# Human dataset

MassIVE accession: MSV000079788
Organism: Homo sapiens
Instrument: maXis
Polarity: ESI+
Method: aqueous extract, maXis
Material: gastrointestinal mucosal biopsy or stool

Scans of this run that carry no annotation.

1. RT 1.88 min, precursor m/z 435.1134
321.121/100
277.092/75
233.072/51
207.053/38
145.016/20
189.043/19
251.078/16
163.026/16
234.072/15
322.126/15
215.056/14
309.153/11
136.065/10
138.064/9
149.899/9
227.069/9
320.861/8
225.066/8

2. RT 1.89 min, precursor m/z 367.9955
321.120/100
277.094/84
233.068/74
207.053/65
189.043/63
251.077/32
163.026/27
145.016/26
322.124/21
259.088/19
252.080/16
100.987/15
231.055/12
295.104/11
278.101/11
190.050/11
181.040/11
178.071/10

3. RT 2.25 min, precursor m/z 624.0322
622.029/100
540.004/12
477.987/5
558.015/4
393.969/4

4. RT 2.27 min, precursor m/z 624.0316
622.029/100
540.004/12
477.988/5
558.014/4

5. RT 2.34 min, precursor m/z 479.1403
365.149/100
277.092/26
251.081/25
321.123/18
189.040/14
233.068/13
233.042/12
366.152/11
366.223/10
281.041/9
145.049/9
358.907/9
205.898/9
293.067/9
131.973/9
333.651/9
156.888/8
314.975/8

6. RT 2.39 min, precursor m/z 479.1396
365.149/100
277.096/32
233.073/26
366.149/25
259.086/16
189.041/15
359.288/14
189.051/13
321.114/13
249.917/12
199.112/12
251.084/11
136.064/11
175.121/11
206.901/11
392.779/11
293.005/10
245.132/10

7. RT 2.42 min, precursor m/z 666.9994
622.026/100
540.001/25
623.035/15
602.020/14
477.989/12
540.085/12
457.984/10
416.967/10
470.109/10
398.886/10
568.758/10
250.043/9
464.870/9
579.421/9
159.016/9
530.820/9
517.816/9
448.760/8

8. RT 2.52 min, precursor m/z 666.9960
622.027/100
622.101/17
476.003/16
623.030/13
352.045/12
434.151/12
152.061/12
650.974/11
136.058/11
645.281/11
315.663/10
155.075/10
545.873/10
154.053/9
201.126/9
347.010/9
479.003/9
230.929/9

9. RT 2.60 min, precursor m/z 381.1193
249.042/100
381.120/58
205.013/51
293.065/47
337.091/41
160.988/31
338.097/25
178.998/21
307.086/19
292.057/19
248.035/16
219.031/15
115.955/15
222.019/15
113.961/15
313.203/15
231.028/13
250.042/13

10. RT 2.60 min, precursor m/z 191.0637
158.974/100
179.001/85
160.989/79
116.963/78
114.947/44
176.983/34
100.969/33
117.933/33
117.963/31
159.981/30
132.956/30
134.958/28
101.937/26
134.032/22
174.005/21
142.952/20
126.955/19
126.979/19

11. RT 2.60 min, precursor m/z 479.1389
365.145/100
277.094/29
366.149/29
233.069/21
251.078/20
321.121/20
259.085/15
207.053/13
189.044/11
145.017/11
163.028/7
234.070/7
322.126/6
215.055/5
323.927/5
376.697/5
139.079/5
388.235/5

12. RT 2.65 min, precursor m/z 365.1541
365.154/100
189.044/15
233.066/13
148.056/11
249.038/11
300.887/10
161.061/10
183.080/10
190.052/9
187.147/9
217.858/9
185.108/9
231.122/9
305.776/9
321.123/9
199.997/9
299.127/9
207.055/9

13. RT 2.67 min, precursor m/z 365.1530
365.155/100
337.210/11
189.045/11
130.053/7
321.121/7
165.043/6
257.197/6
286.910/6
159.009/6
233.136/6
233.068/5
230.102/5
255.151/5
163.029/5
251.075/5
135.095/5
207.052/5
324.131/5

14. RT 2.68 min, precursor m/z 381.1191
249.041/100
337.093/73
205.015/71
293.067/61
381.117/60
178.999/36
160.989/27
292.063/26
204.005/23
248.034/21
219.028/18
263.059/18
222.017/17
116.963/15
307.083/15
379.121/15
338.096/13
294.068/12

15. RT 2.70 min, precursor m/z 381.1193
249.042/100
293.066/89
337.093/79
381.120/72
205.015/60
160.987/28
248.033/25
158.973/24
222.021/24
292.057/24
219.030/23
248.922/22
193.014/21
294.070/20
132.957/18
204.007/18
206.016/18
129.102/17

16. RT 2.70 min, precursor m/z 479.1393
365.147/100
251.078/40
277.095/38
366.145/36
233.070/33
189.043/26
207.054/19
321.122/19
285.128/18
152.056/17
234.075/15
308.091/14
322.129/13
110.059/12
213.030/12
199.070/12
145.013/11
251.119/11

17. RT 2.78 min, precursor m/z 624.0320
622.029/100
540.005/12
477.988/5
558.015/4

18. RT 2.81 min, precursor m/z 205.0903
145.017/100
189.041/93
100.991/58
163.028/52
126.041/44
161.064/43
183.078/43
139.051/43
205.091/19
181.034/18
124.993/16
117.036/15
162.968/14
120.002/12
160.073/12
148.057/12
95.029/12
128.981/12

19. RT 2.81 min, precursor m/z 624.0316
622.029/100
540.004/12
477.988/5
475.991/4
558.016/3
393.970/3

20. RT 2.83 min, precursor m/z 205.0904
145.016/100
189.042/54
161.064/48
100.991/44
139.051/41
163.027/38
126.042/26
183.076/26
181.037/17
143.000/17
98.975/14
118.999/14
112.989/14
146.017/12
205.089/11
148.055/11
149.010/10
152.058/10

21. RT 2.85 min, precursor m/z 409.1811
409.182/100
142.004/6
129.101/6
321.205/6
295.122/6
407.185/6
330.836/5
129.071/5
176.977/5
110.070/4
280.821/4
160.924/4
304.151/4
359.244/4
226.109/4
325.123/4
136.039/4
358.990/4

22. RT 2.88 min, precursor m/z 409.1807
409.181/100
251.080/8
339.218/8
233.069/8
129.105/7
365.140/6
239.270/6
112.089/6
407.189/6
197.129/6
198.029/6
365.834/6
268.977/6
229.135/6
266.178/5
243.095/5
260.090/5
331.922/5

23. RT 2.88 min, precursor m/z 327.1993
136.076/100
119.049/29
120.079/19
91.051/13
146.060/12
204.026/10
181.106/10
84.046/9
194.950/9
216.877/9
167.082/9
159.091/9
185.100/8
171.028/8
136.111/8
121.061/8
144.065/8
229.186/8

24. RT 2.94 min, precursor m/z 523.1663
409.171/100
425.146/46
277.096/31
233.068/27
410.179/25
321.125/24
381.116/15
189.045/14
207.049/14
293.066/14
213.076/14
259.081/14
366.153/13
136.072/13
207.078/13
205.017/12
176.976/11
303.116/11

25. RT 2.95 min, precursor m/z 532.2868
532.291/100
126.052/21
393.205/20
175.120/19
287.141/15
152.057/15
159.095/14
246.154/14
423.503/13
185.123/12
115.085/11
173.091/11
336.180/11
134.097/11
167.115/11
370.256/11
397.212/11
137.064/10

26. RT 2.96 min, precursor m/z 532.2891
532.289/100
175.118/43
229.130/32
288.140/26
114.065/22
321.168/22
157.131/17
489.716/17
172.106/16
253.114/14
406.737/14
440.224/14
262.970/14
248.903/14
356.122/13
207.235/13
159.088/13
242.114/13

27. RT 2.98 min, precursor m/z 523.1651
409.173/100
425.144/41
233.068/27
365.147/24
207.054/24
251.079/22
410.176/21
129.101/20
249.043/19
321.119/17
293.068/17
277.095/16
189.044/16
426.146/15
337.093/13
163.026/12
213.077/11
209.086/11

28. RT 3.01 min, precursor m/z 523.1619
409.170/100
233.067/43
425.140/42
365.144/41
410.175/27
213.075/22
277.093/17
259.081/17
251.077/16
189.042/14
426.147/13
293.065/11
321.118/10
303.111/10
347.131/10
366.142/10
209.098/9
249.041/9

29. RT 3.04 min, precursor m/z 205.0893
145.016/100
189.042/87
139.050/77
163.026/58
161.063/48
100.990/36
183.075/25
126.042/16
181.035/16
143.000/12
187.024/11
161.009/11
159.033/11
113.035/9
98.974/9
119.000/9
117.038/8
104.028/8

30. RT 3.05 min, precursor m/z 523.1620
409.170/100
233.068/32
277.094/28
365.144/22
410.174/21
251.077/16
321.118/16
425.142/12
189.042/11
213.074/9
207.051/8
337.093/7
259.080/6
366.150/6
426.147/5
411.173/5
303.106/4
293.066/4

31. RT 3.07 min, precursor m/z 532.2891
532.288/100
175.118/51
229.128/45
287.141/21
342.213/16
114.065/13
158.092/12
116.073/11
146.065/10
112.085/9
186.126/7
273.160/7
205.092/6
110.070/6
394.847/6
130.094/6
398.291/5
329.219/5

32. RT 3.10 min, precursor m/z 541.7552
203.121/100
166.074/93
447.305/86
199.107/81
228.134/81
504.916/79
127.089/77
168.070/75
480.235/72
488.271/69
129.101/68
490.672/67
174.128/66
185.103/66
189.086/66
388.259/66
157.137/65
130.099/64

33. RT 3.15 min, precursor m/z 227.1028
145.016/100
207.052/89
189.044/73
183.077/53
139.050/48
161.066/44
100.989/37
126.045/37
205.090/31
163.027/30
143.001/21
227.105/19
100.933/17
98.973/16
205.034/15
145.931/15
225.067/15
181.039/13

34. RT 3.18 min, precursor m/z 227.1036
145.017/100
189.042/70
207.053/61
161.064/59
183.078/53
163.026/46
100.990/36
139.052/34
181.038/32
126.045/29
205.089/23
174.075/23
148.056/16
152.059/14
190.046/13
143.003/12
208.055/12
119.003/12

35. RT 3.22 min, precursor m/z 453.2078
453.208/100
129.102/7
435.321/4
184.125/4
116.078/3
394.189/3
258.138/3
225.184/3
86.911/3
369.182/3
205.981/3
244.104/3
240.132/3
295.188/3
270.169/3
302.078/3
151.078/3
200.847/3

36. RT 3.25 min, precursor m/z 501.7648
453.197/100
130.049/52
277.097/52
147.077/44
233.069/44
437.232/37
110.070/35
129.104/34
192.074/31
209.104/30
120.079/29
275.122/27
365.148/26
409.172/25
181.107/25
454.206/23
139.087/22
249.120/19

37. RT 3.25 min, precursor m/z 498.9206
453.199/100
147.076/70
409.171/47
233.070/40
130.049/40
277.096/37
209.104/34
251.077/30
346.160/26
110.069/26
365.150/22
129.101/20
120.081/20
303.114/19
192.074/19
166.061/18
285.136/16
321.124/15

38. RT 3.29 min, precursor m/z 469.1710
469.172/100
425.147/48
249.042/45
292.058/43
337.096/40
381.118/40
293.067/39
205.011/26
307.082/24
120.083/21
222.015/21
248.036/20
380.112/20
426.143/18
223.023/17
204.004/17
110.071/16
338.095/14

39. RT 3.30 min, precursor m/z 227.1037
145.017/100
189.043/94
163.027/58
207.054/53
100.991/51
183.076/44
161.065/43
139.050/40
205.091/31
227.102/26
126.044/21
148.058/17
181.037/16
119.000/11
225.062/10
152.059/9
187.025/8
208.056/8

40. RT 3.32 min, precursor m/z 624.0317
622.029/100
540.004/13
477.988/5
558.014/4
393.969/4
455.986/3
475.992/3

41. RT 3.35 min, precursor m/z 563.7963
129.101/100
155.080/98
199.106/86
226.117/71
173.072/67
230.150/64
169.097/63
227.100/63
197.128/62
167.082/62
250.117/59
127.085/53
268.125/52
201.068/51
275.174/51
240.129/48
181.096/47
258.146/46

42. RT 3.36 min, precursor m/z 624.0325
622.029/100
540.005/11
477.988/6
475.992/4
393.969/3
558.014/3

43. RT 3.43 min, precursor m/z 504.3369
177.111/100
133.086/84
459.278/53
148.062/24
129.100/24
221.133/23
326.175/22
504.342/21
169.097/20
136.065/19
309.198/19
209.089/19
173.127/18
240.098/18
216.098/17
112.087/17
148.084/17
464.977/17

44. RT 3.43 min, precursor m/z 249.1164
189.043/100
233.069/92
145.016/71
163.026/58
161.062/50
205.090/43
207.053/43
183.077/37
100.990/32
249.120/28
227.104/25
126.045/17
181.040/16
139.050/16
174.074/15
160.053/14
161.008/14
115.960/13

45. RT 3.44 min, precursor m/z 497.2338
497.234/100
129.103/8
340.978/6
376.999/6
227.102/5
230.151/5
130.101/5
110.071/5
167.084/4
287.151/4
241.113/4
338.948/4
339.369/4
406.388/4
414.750/4
326.081/4
404.299/4
258.108/4

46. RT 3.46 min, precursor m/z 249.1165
145.016/100
233.070/62
163.027/60
189.043/54
161.063/53
207.054/43
139.052/37
249.119/36
227.105/31
100.991/26
205.091/25
183.076/19
115.959/16
231.051/12
126.043/10
228.103/8
205.037/8
196.086/7

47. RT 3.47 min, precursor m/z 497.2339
497.234/100
155.081/7
129.102/5
110.072/5
429.052/4
169.133/4
360.981/4
490.434/4
212.129/3
136.075/3
328.941/3
244.169/3
495.237/3
158.005/3
324.954/3
147.113/3
238.033/3
281.128/3

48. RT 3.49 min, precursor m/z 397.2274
120.080/100
248.159/70
130.087/44
147.109/44
207.113/40
349.206/35
129.101/32
181.098/30
147.038/28
235.105/26
257.103/25
108.043/19
171.112/18
136.075/18
173.125/16
264.130/15
140.068/15
226.148/15

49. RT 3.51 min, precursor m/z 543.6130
497.227/100
226.153/44
284.122/32
213.086/31
129.101/28
173.055/22
227.157/21
233.068/20
127.051/17
453.201/17
277.096/16
471.330/15
355.162/15
251.079/14
498.232/14
101.070/13
454.196/13
303.112/13

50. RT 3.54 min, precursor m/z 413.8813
110.070/100
129.101/56
143.118/56
175.074/43
157.061/39
156.009/37
209.100/26
192.078/24
223.155/24
115.051/22
258.151/21
122.068/18
144.027/17
338.184/17
215.138/17
199.098/16
200.136/16
130.108/16

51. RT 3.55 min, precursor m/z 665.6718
622.028/100
156.010/31
254.150/25
108.048/24
624.955/23
185.089/22
492.766/21
519.311/20
227.102/20
623.029/18
157.080/18
389.172/18
280.166/18
287.126/18
129.102/17
485.265/17
141.098/17
198.126/16

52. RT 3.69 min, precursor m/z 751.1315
356.139/100
156.076/79
557.289/52
129.102/50
456.717/46
101.070/44
257.123/43
120.080/42
549.263/38
452.212/38
240.097/38
428.247/35
496.211/31
539.279/31
181.097/30
146.094/28
195.112/28
368.159/27

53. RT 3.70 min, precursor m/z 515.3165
285.156/100
172.070/65
356.223/58
336.154/52
286.136/48
171.114/43
186.122/41
129.102/40
136.076/37
286.156/30
214.116/29
183.155/29
339.204/29
271.137/25
120.080/25
384.217/25
169.132/24
169.093/22

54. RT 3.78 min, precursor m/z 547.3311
133.086/100
177.112/60
129.102/24
134.089/10
213.084/9
244.125/9
476.730/9
131.068/8
178.116/8
226.117/8
239.153/7
89.058/7
215.137/7
195.115/6
221.144/6
315.164/6
173.125/6
207.109/6

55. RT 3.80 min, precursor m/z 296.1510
117.956/100
163.027/100
272.139/93
207.053/84
145.017/67
294.142/65
104.981/61
233.067/54
255.070/54
163.001/53
252.087/52
148.012/51
242.104/48
281.095/48
101.998/47
191.053/47
250.112/47
97.992/47

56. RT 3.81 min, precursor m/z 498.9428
237.134/100
166.061/56
110.071/41
129.101/39
220.107/35
350.219/34
227.101/28
132.101/25
251.149/23
209.139/23
203.138/21
451.267/20
356.144/19
199.108/16
167.116/16
223.156/15
164.118/14
240.134/13

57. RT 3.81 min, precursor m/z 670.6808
129.101/100
378.200/96
227.104/83
343.234/65
169.097/58
569.325/53
427.165/52
325.223/51
344.233/50
658.336/45
199.109/45
155.081/42
323.172/42
212.105/40
230.151/40
378.700/39
228.102/38
466.228/38

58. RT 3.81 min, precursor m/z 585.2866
585.286/100
110.068/12
136.075/11
173.128/10
129.104/10
233.167/8
208.106/8
558.010/8
261.161/8
265.119/7
228.107/7
133.061/7
159.077/7
420.192/6
213.093/6
235.112/6
360.076/6
106.040/5

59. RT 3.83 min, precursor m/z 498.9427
237.132/100
166.060/77
129.102/52
350.218/49
220.107/37
132.101/35
240.132/34
227.103/34
356.144/31
110.070/29
209.140/27
352.197/24
380.190/23
203.139/22
251.148/22
457.196/20
223.154/19
351.220/18

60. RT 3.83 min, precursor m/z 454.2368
110.070/100
156.077/89
280.140/88
120.080/55
169.097/42
255.145/36
262.129/33
393.222/22
141.100/19
281.144/19
423.234/17
223.155/14
251.150/14
199.108/11
326.181/11
270.142/11
176.106/11
221.130/11
